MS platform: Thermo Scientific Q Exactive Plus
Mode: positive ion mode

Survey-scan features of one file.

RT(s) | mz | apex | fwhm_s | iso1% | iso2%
80 | 318.1196 | 1.4e6 | 5 | 18 | -
80 | 231.1451 | 1.2e6 | 4 | - | -
81 | 95.0491 | 3.6e6 | 5 | 8 | -
81 | 268.1039 | 2.5e6 | 5 | 12 | -
81 | 167.0896 | 2.5e6 | 18 | - | -
81 | 363.1546 | 2.0e6 | 3 | 19 | -
81 | 408.1768 | 1.3e6 | 5 | - | -
81 | 103.0541 | 1.2e6 | 16 | 10 | -
81 | 233.1131 | 9.8e5 | 4 | - | -
81 | 107.0490 | 9.0e5 | 8 | - | -
81 | 183.0779 | 7.4e5 | 5 | - | -
82 | 205.1182 | 2.9e6 | 5 | 8 | -
83 | 271.1303 | 1.7e6 | 4 | 23 | -
83 | 159.1399 | 7.1e5 | 5 | - | -
83 | 143.0702 | 1.5e6 | 6 | - | -
84 | 160.1463 | 2.1e6 | 5 | 7 | -
84 | 317.2909 | 1.4e6 | 4 | 17 | -
84 | 176.0553 | 1.0e6 | 5 | - | -
84 | 497.1970 | 9.8e5 | 5 | 14 | -
85 | 221.0919 | 1.1e6 | 5 | 13 | 7
85 | 232.1292 | 1.0e6 | 5 | - | -
85 | 427.2301 | 7.1e5 | 7 | 25 | -
86 | 256.0849 | 6.2e5 | 5 | - | -
87 | 189.1233 | 4.7e6 | 5 | 8 | -
87 | 246.1448 | 9.4e5 | 5 | - | -
87 | 536.2557 | 6.8e5 | 5 | - | -
87 | 86.0943 | 1.6e6 | 5 | - | -
87 | 226.1550 | 1.1e6 | 5 | - | -
87 | 252.1090 | 7.4e5 | 5 | - | -
87 | 101.0233 | 6.8e5 | 7 | - | -
88 | 381.1865 | 3.4e6 | 9 | 15 | -
88 | 383.1479 | 2.7e6 | 6 | 18 | 4
88 | 206.1023 | 1.9e6 | 5 | 15 | -
88 | 567.1901 | 1.1e6 | 3 | 22 | -
88 | 294.1182 | 1.0e6 | 5 | - | -
88 | 176.1282 | 7.8e5 | 5 | - | -
88 | 276.1078 | 6.8e5 | 5 | - | -
88 | 94.0651 | 5.9e5 | 5 | - | -
89 | 188.0553 | 4.9e6 | 5 | 8 | -
89 | 132.0958 | 4.1e6 | 2 | - | -
